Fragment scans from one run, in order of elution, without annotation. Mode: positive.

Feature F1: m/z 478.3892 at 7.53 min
(88.1123, 1000)
(478.3922, 887)
(88.0786, 60)
(396.4128, 44)
(167.9910, 28)

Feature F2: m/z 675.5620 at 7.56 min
(675.5657, 1000)
(59.0635, 107)
(658.5156, 42)
(328.2869, 40)
(351.2423, 27)
(329.2945, 21)
(657.5181, 21)
(615.4888, 20)
(305.2320, 17)
(615.4614, 16)
(184.0735, 12)
(658.5568, 12)
(312.2630, 11)
(311.2505, 11)
(397.2844, 10)
(330.3002, 10)
(615.5179, 9)
(379.2647, 9)
(277.2028, 9)
(411.2592, 9)
(339.2827, 8)
(379.2839, 6)
(657.5900, 6)
(328.3333, 5)
(507.2712, 5)

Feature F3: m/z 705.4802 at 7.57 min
(705.4879, 1000)
(313.2733, 250)
(314.2780, 209)
(184.0726, 171)
(564.5394, 148)
(393.2986, 133)
(392.2928, 118)
(687.5656, 28)
(436.2805, 25)
(663.4477, 23)
(423.3541, 23)
(294.3181, 17)
(663.4816, 16)
(688.5309, 14)
(307.3072, 14)
(341.3071, 14)
(258.2525, 13)
(185.0772, 12)
(340.2915, 10)

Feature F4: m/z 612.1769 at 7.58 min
(577.5084, 1000)
(340.2930, 415)
(312.2614, 285)
(576.5062, 254)
(339.2893, 245)
(341.2960, 237)
(311.2583, 195)
(313.2654, 175)
(595.5200, 103)
(612.1794, 86)
(314.2774, 36)
(338.2776, 30)
(594.5152, 27)
(575.5003, 25)

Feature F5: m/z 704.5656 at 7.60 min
(704.5562, 1000)
(313.2727, 283)
(392.2900, 178)
(563.5402, 80)
(184.0743, 61)
(563.5104, 24)
(285.2384, 23)
(669.5610, 17)
(436.2883, 17)
(341.3058, 15)
(307.2939, 15)
(285.2492, 10)
(420.3257, 9)
(687.5551, 9)
(669.4746, 9)
(339.2891, 8)
(185.0741, 7)
(702.3082, 7)
(294.3075, 6)
(364.2630, 6)
(436.2695, 6)
(135.1177, 6)

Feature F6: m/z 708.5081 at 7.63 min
(708.5131, 1000)
(663.4513, 591)
(607.3876, 289)
(551.3287, 178)
(495.2687, 177)
(439.2036, 33)

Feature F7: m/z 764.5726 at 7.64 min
(764.5745, 1000)
(663.4553, 179)
(102.1292, 110)
(607.3884, 67)
(551.3306, 49)
(495.2666, 26)
(579.5375, 16)
(184.0718, 15)
(623.5166, 14)
(101.1080, 6)
(706.5400, 5)

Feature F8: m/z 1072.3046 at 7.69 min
(1072.3014, 1000)
(355.0695, 140)
(371.1009, 139)
(429.0886, 96)
(1037.2592, 91)
(445.1201, 83)
(503.1103, 45)
(281.0490, 41)
(341.0175, 40)
(664.4496, 26)
(519.1378, 23)
(776.5869, 21)
(665.4640, 16)
(1037.3151, 15)
(267.0048, 14)
(835.6818, 13)
(415.0287, 13)
(681.4807, 13)
(577.1171, 12)
(297.0819, 11)
(1021.2458, 11)
(663.4447, 11)
(682.4894, 10)
(223.0690, 9)
(652.5883, 9)
(667.1524, 8)
(664.4895, 8)
(665.4395, 8)

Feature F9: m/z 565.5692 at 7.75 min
(310.3070, 1000)
(282.2784, 782)
(281.2932, 400)
(309.3240, 374)
(327.3358, 314)
(299.3043, 202)
(547.5768, 95)
(283.2788, 55)
(422.3447, 33)
(205.1919, 31)
(299.3192, 28)
(563.7123, 26)

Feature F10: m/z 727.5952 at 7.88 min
(667.4847, 1000)
(727.5925, 405)
(607.4683, 219)
(686.4378, 202)
(295.1925, 122)
(668.4851, 93)
(607.4438, 89)
(59.0646, 49)
(351.2271, 25)
(641.4986, 24)
(641.5389, 21)

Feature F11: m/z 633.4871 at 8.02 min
(633.4857, 1000)
(615.5359, 283)
(327.2886, 74)
(313.2732, 67)
(303.2694, 45)
(377.3034, 35)
(363.2875, 20)
(271.2392, 19)
(248.2337, 18)
(597.5908, 15)
(289.2501, 15)
(339.2873, 13)
(285.2582, 10)
(289.2670, 10)
(299.2646, 9)
(205.1948, 7)
(391.3228, 7)
(219.2078, 7)
(541.4784, 7)
(359.2993, 6)

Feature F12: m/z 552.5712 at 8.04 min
(552.5701, 1000)
(268.2991, 245)
(534.5587, 231)
(240.2717, 88)
(534.5267, 83)
(264.2650, 61)
(284.2928, 50)
(312.3371, 49)
(440.2121, 28)
(258.2806, 20)
(286.3184, 14)
(496.2600, 13)
(535.4467, 10)
(534.5013, 10)
(286.3032, 8)
(535.4778, 7)
(517.3441, 7)
(95.0821, 6)

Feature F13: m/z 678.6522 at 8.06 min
(678.6490, 1000)
(643.5516, 101)
(59.0635, 97)
(340.2926, 70)
(661.5847, 67)
(661.5521, 64)
(661.4571, 64)
(378.3041, 63)
(339.2921, 54)
(660.6620, 45)
(341.2920, 45)
(643.5750, 40)
(379.3135, 38)
(580.5597, 30)
(377.3021, 27)
(197.0808, 21)
(393.3234, 19)
(660.6014, 17)
(660.6369, 14)
(602.5940, 13)
(291.2371, 12)
(266.2610, 11)
(135.1160, 10)
(285.2567, 10)
(133.0855, 10)
(661.5128, 9)
(618.4889, 9)
(303.2763, 9)

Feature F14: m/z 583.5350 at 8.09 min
(565.5168, 1000)
(313.2744, 338)
(327.2879, 276)
(565.5524, 110)
(565.5861, 62)
(299.2500, 45)
(566.5521, 31)

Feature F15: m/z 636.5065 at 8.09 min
(313.2725, 1000)
(601.5158, 457)
(619.5267, 233)
(363.2881, 207)
(289.2509, 156)
(618.6093, 135)
(341.3055, 124)
(271.2406, 97)
(339.2866, 76)
(337.2747, 58)
(603.5347, 43)
(205.1949, 37)
(264.2658, 29)
(312.2810, 27)
(600.6037, 25)
(243.2086, 21)

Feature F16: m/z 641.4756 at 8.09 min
(606.5428, 1000)
(341.2951, 245)
(340.2929, 195)
(342.2977, 126)
(605.5389, 97)
(339.2896, 83)
(624.5505, 76)
(604.5375, 72)

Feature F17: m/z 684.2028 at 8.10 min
(684.2023, 1000)
(429.0864, 258)
(341.0166, 167)
(355.0689, 107)
(221.0842, 47)
(281.0508, 29)
(207.0331, 27)
(266.9988, 23)
(400.9789, 20)
(474.9941, 15)
(489.0503, 15)
(324.9906, 13)
(147.0657, 12)
(295.1004, 11)
(415.0323, 9)
(73.0505, 7)
(667.4440, 7)
(667.4766, 7)
(223.0647, 6)

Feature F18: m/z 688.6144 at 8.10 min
(671.5605, 1000)
(365.3048, 972)
(653.5502, 690)
(367.3209, 413)
(363.2880, 229)
(341.3040, 142)
(289.2527, 108)
(313.2726, 101)
(361.2744, 85)
(387.2884, 82)
(271.2430, 81)
(287.2366, 81)
(339.2900, 69)
(311.2596, 53)
(391.3211, 51)
(269.2254, 41)
(205.1961, 39)
(417.3402, 38)
(389.3069, 34)
(203.1794, 32)
(579.5167, 32)
(415.3216, 30)
(337.2712, 26)
(121.1017, 22)
(291.2676, 21)
(343.3005, 21)
(315.2692, 21)
(135.1173, 21)

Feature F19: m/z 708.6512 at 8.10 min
(708.6457, 1000)
(663.4535, 280)
(88.1138, 275)
(648.4884, 109)
(607.3923, 101)
(551.3311, 71)
(602.5841, 70)
(495.2654, 57)
(88.0773, 42)
(426.4071, 33)
(439.2013, 29)
(607.4235, 27)
(647.4913, 20)
(322.2223, 20)
(593.5111, 19)
(321.2036, 18)
(184.0783, 16)
(648.4442, 15)
(663.4889, 15)
(579.3663, 14)
(551.3069, 14)
(100.1157, 13)
(673.5995, 10)
(621.5769, 10)
(321.2176, 9)
(495.2527, 9)
(353.1806, 7)
(336.1914, 7)

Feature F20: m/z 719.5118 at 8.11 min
(719.5132, 1000)
(659.4885, 384)
(321.2111, 246)
(377.2412, 36)
(347.2247, 30)
(578.5105, 19)
(578.5385, 14)
(603.4684, 14)
(599.4712, 13)
(628.5967, 8)

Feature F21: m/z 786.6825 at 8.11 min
(624.6259, 1000)
(184.0722, 753)
(606.6152, 615)
(284.2928, 28)

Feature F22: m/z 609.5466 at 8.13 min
(591.5395, 1000)
(327.2897, 406)
(609.5407, 345)
(339.2877, 273)
(279.2858, 65)
(278.2881, 61)
(573.5862, 49)
(591.6171, 45)
(297.2980, 24)
(313.2736, 22)

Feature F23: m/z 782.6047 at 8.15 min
(782.5961, 1000)
(363.2888, 202)
(420.3220, 149)
(641.5833, 61)
(723.4948, 46)
(599.5013, 28)
(486.2917, 19)
(764.5900, 12)
(184.0707, 11)
(335.3314, 10)
(271.2401, 10)
(448.3521, 10)
(335.2570, 7)
(205.1943, 7)
(322.3498, 6)
(577.5226, 6)

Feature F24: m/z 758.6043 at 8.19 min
(758.5950, 1000)
(339.2881, 224)
(420.3203, 144)
(617.5845, 90)
(184.0728, 75)
(311.2567, 52)
(448.3545, 34)
(462.2981, 17)
(740.5998, 16)
(322.3549, 13)
(723.6261, 12)
(335.3267, 11)
(599.5728, 9)
(698.4742, 9)
(265.2563, 7)
(363.3576, 6)
(654.5295, 5)

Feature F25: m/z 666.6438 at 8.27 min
(631.5580, 1000)
(649.5684, 327)
(342.3098, 166)
(341.3024, 136)
(364.2938, 120)
(365.2977, 112)
(343.3103, 100)
(340.2937, 75)
(363.2894, 55)
(314.2776, 49)
(339.2900, 46)
(367.3115, 42)
(366.3102, 41)
(392.3250, 38)
(290.2577, 38)
(313.2744, 37)
(393.3271, 36)
(648.6273, 36)
(630.5531, 33)
(289.2536, 29)
(629.5499, 27)
(315.2802, 27)

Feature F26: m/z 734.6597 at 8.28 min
(184.0729, 1000)
(88.1124, 292)
(674.5087, 163)
(717.5635, 158)
(674.5295, 127)
(185.0783, 110)
(609.2548, 109)
(674.4508, 102)
(322.2115, 84)
(413.2516, 75)
(669.3403, 63)
(404.2630, 49)
(443.2583, 41)

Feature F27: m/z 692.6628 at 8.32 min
(657.5714, 1000)
(675.5803, 869)
(340.2922, 467)
(392.3224, 366)
(393.3259, 296)
(341.2940, 255)
(339.2877, 246)
(391.3209, 146)
(414.2665, 132)
(413.2683, 107)
(318.2851, 80)
(300.2760, 57)
(317.2840, 55)
(319.2906, 43)
(301.1394, 41)
(367.3119, 39)
(366.3051, 39)
(656.5639, 37)
(302.1407, 35)
(299.2737, 32)
(301.2789, 29)
(365.3048, 27)
(59.0626, 23)

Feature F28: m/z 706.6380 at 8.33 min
(59.0622, 1000)
(184.0741, 313)
(648.6295, 117)
(704.3531, 98)
(671.5774, 78)
(60.0828, 75)
(648.6559, 70)
(630.6386, 69)
(565.5247, 66)
(689.3914, 60)
(309.2363, 49)

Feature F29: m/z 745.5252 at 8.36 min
(745.5303, 1000)
(685.5037, 442)
(345.2101, 316)
(401.2356, 91)
(604.5341, 62)
(323.2280, 20)
(625.4950, 11)
(727.6127, 11)

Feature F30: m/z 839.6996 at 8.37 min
(839.6955, 1000)
(821.7047, 173)
(780.6189, 161)
(659.6491, 78)
(656.6266, 77)
(641.6445, 21)
(292.3010, 15)
(677.6605, 13)
(834.6760, 12)
(658.6498, 12)
(293.3029, 11)
(264.2678, 11)
(265.2710, 5)

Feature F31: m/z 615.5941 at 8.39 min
(580.5383, 1000)
(342.3090, 304)
(314.2776, 279)
(313.2743, 276)
(341.3055, 238)
(598.5444, 76)
(579.5321, 23)

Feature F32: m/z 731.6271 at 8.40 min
(731.6212, 1000)
(630.6190, 110)
(184.0716, 102)
(59.0636, 59)
(671.5190, 48)
(612.6068, 38)
(331.2219, 34)
(685.5096, 27)
(713.6917, 18)
(671.5568, 18)
(331.2398, 17)
(383.2766, 17)
(630.5976, 13)
(341.3090, 13)
(590.5158, 12)
(330.2267, 12)
(264.2617, 11)
(404.3075, 10)
(383.2954, 10)
(590.5273, 8)
(185.0838, 7)
(408.3118, 7)
(345.1984, 6)

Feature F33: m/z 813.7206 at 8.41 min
(795.6918, 1000)
(633.6379, 433)
(264.2699, 147)
(615.6298, 122)
(265.2728, 95)
(632.6351, 70)
(184.0738, 69)
(651.6505, 54)
(628.5347, 21)
(617.6422, 20)

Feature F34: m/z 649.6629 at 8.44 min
(631.6193, 1000)
(264.2682, 391)
(265.2717, 329)
(613.6098, 260)
(282.2786, 86)
(601.6102, 69)
(283.2823, 66)
(252.2682, 51)
(253.2722, 37)
(630.6129, 24)

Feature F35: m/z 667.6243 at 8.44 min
(632.5674, 1000)
(368.3246, 327)
(340.2924, 292)
(339.2893, 284)
(367.3206, 261)
(650.5751, 167)
(343.3105, 107)
(342.3087, 98)
(344.3132, 50)
(341.3044, 38)
(631.5616, 24)
(365.2972, 22)

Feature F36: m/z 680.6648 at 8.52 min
(663.4528, 1000)
(645.5713, 324)
(607.3894, 301)
(409.3306, 267)
(575.5006, 228)
(381.2968, 210)
(551.3270, 196)
(342.3086, 177)
(663.5820, 168)
(495.2643, 159)
(378.3081, 130)
(343.3098, 106)
(379.3093, 89)
(341.3051, 86)
(59.0628, 76)
(377.3057, 58)
(304.2703, 43)
(439.2033, 39)
(356.3242, 31)
(303.2669, 30)
(286.2607, 29)
(305.2738, 23)
(604.6052, 21)
(383.3116, 20)

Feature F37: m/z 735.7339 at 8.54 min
(735.7318, 1000)
(88.1125, 268)
(630.6133, 153)
(648.6309, 75)
(184.0725, 71)
(630.6477, 31)
(634.5543, 30)
(675.5580, 23)
(321.2103, 22)
(59.0629, 21)
(675.5188, 21)
(264.2722, 17)
(700.5811, 17)
(185.0791, 16)
(718.4592, 14)
(675.5328, 14)
(675.5448, 13)
(600.5925, 11)
(721.5742, 10)
(364.2235, 9)
(262.2576, 7)
(717.5024, 7)
(700.6315, 7)
(669.5428, 7)
(658.3995, 7)
(359.2092, 7)
(349.2374, 7)

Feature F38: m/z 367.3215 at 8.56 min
(367.3191, 1000)
(88.1133, 904)
(89.1161, 289)
(322.3089, 53)
(121.0986, 21)

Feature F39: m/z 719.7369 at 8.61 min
(719.7459, 1000)
(88.1133, 435)
(59.0625, 263)
(684.6141, 245)
(578.5215, 238)
(651.6583, 236)
(419.3442, 194)
(632.6516, 154)
(702.6017, 145)
(632.6232, 143)
(396.3142, 119)
(656.6384, 107)
(614.6299, 104)
(604.5260, 82)
(339.2880, 82)
(184.0726, 76)
(649.5579, 57)
(340.2920, 57)
(395.3130, 50)
(659.5512, 43)
(612.2476, 41)
(578.4965, 34)
(369.3253, 32)
(702.6517, 30)
(301.1418, 29)
(633.6243, 28)
(633.6562, 28)
(614.6019, 28)

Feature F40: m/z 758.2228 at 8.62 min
(758.2169, 1000)
(281.0507, 102)
(503.1057, 101)
(429.0903, 81)
(184.0735, 64)
(341.0176, 55)
(355.0691, 35)
(221.0857, 32)
(415.0408, 32)
(741.1871, 19)
(673.6194, 15)
(147.0661, 14)
(369.1304, 13)
(326.9653, 9)
(207.0281, 9)
(415.0696, 8)
(400.9868, 7)
(673.6627, 7)
(756.1730, 6)

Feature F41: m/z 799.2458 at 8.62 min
(799.2429, 1000)
(391.2809, 404)
(392.2878, 302)
(695.6167, 235)
(658.5385, 133)
(149.0222, 131)
(59.0642, 101)
(184.0721, 90)
(740.4744, 78)
(739.5645, 78)
(279.1650, 77)
(167.0347, 63)
(550.4742, 54)
(797.0419, 49)
(782.6313, 48)
(781.6732, 48)
(261.1463, 28)
(521.4707, 26)
(409.3126, 23)
(341.3196, 21)
(113.1272, 18)

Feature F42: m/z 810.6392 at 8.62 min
(521.4544, 1000)
(363.2883, 441)
(549.4871, 393)
(775.6858, 390)
(448.3501, 354)
(493.4215, 342)
(547.4673, 327)
(184.0730, 314)
(793.6897, 301)
(751.5187, 275)
(519.4419, 208)
(669.6163, 175)
(625.5119, 166)
(495.4393, 147)
(575.4985, 129)
(627.5331, 109)
(750.6118, 105)
(577.5137, 104)
(767.5816, 86)
(486.2971, 82)
(522.4537, 71)
(605.5526, 69)
(565.4763, 62)
(523.4695, 61)
(539.4597, 55)
(537.4479, 51)
(551.4901, 45)
(793.5185, 41)

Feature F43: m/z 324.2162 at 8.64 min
(324.2199, 1000)
(149.0234, 746)
(279.1622, 628)
(205.0864, 344)
(282.1817, 134)
(181.0567, 58)
(307.1466, 51)
(266.1688, 47)
(265.1221, 47)
(263.9956, 47)
(241.1073, 45)
(223.1095, 43)
(87.0471, 34)
(88.1130, 27)
(306.1826, 25)
(279.1043, 24)
(59.0622, 22)
(199.1078, 20)
(86.0931, 20)
(167.9902, 19)
(113.0604, 15)

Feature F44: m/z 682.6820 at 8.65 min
(682.6776, 1000)
(665.4572, 235)
(59.0631, 91)
(647.5839, 60)
(609.3895, 42)
(553.3388, 31)
(496.2635, 21)
(497.2776, 20)
(619.6085, 14)
(552.3340, 13)
(665.5909, 13)
(606.6033, 11)
(340.2961, 10)
(577.5038, 9)
(624.6181, 9)
(358.3344, 9)
(680.4993, 9)
(441.2015, 8)
(624.6416, 8)
(608.3889, 8)
(355.3156, 7)
(680.5510, 7)
(619.6359, 6)
(595.4713, 6)
(382.3273, 6)
(608.4068, 6)
(356.3200, 5)
(395.3338, 5)

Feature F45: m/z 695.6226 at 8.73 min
(695.6213, 1000)
(660.5859, 302)
(580.5356, 216)
(678.6006, 205)
(342.3089, 139)
(343.3123, 124)
(393.3281, 116)
(59.0631, 110)
(396.3146, 71)
(394.3321, 70)
(392.3188, 65)
(650.6454, 64)
(341.3053, 51)
(395.3138, 46)
(604.5313, 46)
(344.3175, 44)
(318.2816, 40)
(576.5078, 39)
(300.2758, 37)
(618.6183, 32)
(636.6271, 32)
(424.3549, 31)
(423.3538, 31)
(391.3173, 28)
(619.6251, 27)
(632.6323, 27)
(317.2796, 26)
(579.5269, 24)

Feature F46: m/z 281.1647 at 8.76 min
(151.0281, 1000)
(150.0263, 829)
(149.0229, 479)
(281.1671, 220)
(207.0913, 161)
(206.0906, 76)
(205.0845, 39)
(121.0297, 37)
(122.0306, 36)
(123.0331, 34)

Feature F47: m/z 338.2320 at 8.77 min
(59.0628, 1000)
(60.0830, 335)
(279.1574, 173)
(60.0676, 139)
(212.1358, 104)
(321.2506, 71)
(60.0605, 71)
(296.1817, 69)
(321.2076, 57)
(296.2030, 55)
(88.1133, 54)
(256.2552, 51)
(102.0928, 48)
(321.3227, 43)
(280.0966, 40)
(255.1189, 38)
(139.1169, 38)
(84.0819, 35)
(201.0391, 34)
(149.0148, 29)
(303.3046, 28)
(296.1549, 27)
(279.0970, 27)
(123.1204, 27)
(255.1471, 25)
(205.0827, 23)
(205.0968, 23)
(170.0949, 21)

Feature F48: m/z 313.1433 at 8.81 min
(149.0217, 1000)
(91.0552, 812)
(313.1446, 466)
(205.0840, 311)
(296.1822, 49)
(121.0331, 41)
(71.0869, 31)
(239.0676, 27)
(239.0780, 27)
(295.1774, 26)
(91.0779, 25)
(95.0828, 20)

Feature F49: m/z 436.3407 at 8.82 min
(436.3460, 1000)
(391.2886, 595)
(149.0217, 485)
(377.1232, 244)
(279.1563, 127)
(167.0355, 115)
(261.0449, 90)
(419.3205, 67)
(88.1176, 55)
(279.0504, 38)
(419.3648, 35)
(401.1772, 34)
(395.1111, 34)
(261.1566, 32)
(113.1310, 30)
(261.1444, 27)
(238.9998, 26)
(217.0475, 25)
(71.0850, 24)
(160.9898, 21)
(88.1083, 21)
(217.0573, 21)
(57.0700, 19)

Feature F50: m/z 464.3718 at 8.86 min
(74.0982, 1000)
(447.1209, 205)
(431.0971, 96)
(447.3386, 78)
(435.3303, 77)
(147.0668, 56)

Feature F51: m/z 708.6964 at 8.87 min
(708.6901, 1000)
(409.3305, 802)
(603.5340, 418)
(59.0633, 173)
(437.3612, 69)
(632.6368, 66)
(575.5020, 54)
(691.5974, 27)
(265.2504, 26)
(521.4539, 25)
(264.2660, 19)

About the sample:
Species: Homo sapiens
This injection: treatment: oleic acid 200 uM; time: 24 h; strain: HuH-7 Lok; method: positive mode QTOF lipidomics; genotype: empty vector control; material: cultured hepatoma cells; medium: delipidated serum DMEM
Title: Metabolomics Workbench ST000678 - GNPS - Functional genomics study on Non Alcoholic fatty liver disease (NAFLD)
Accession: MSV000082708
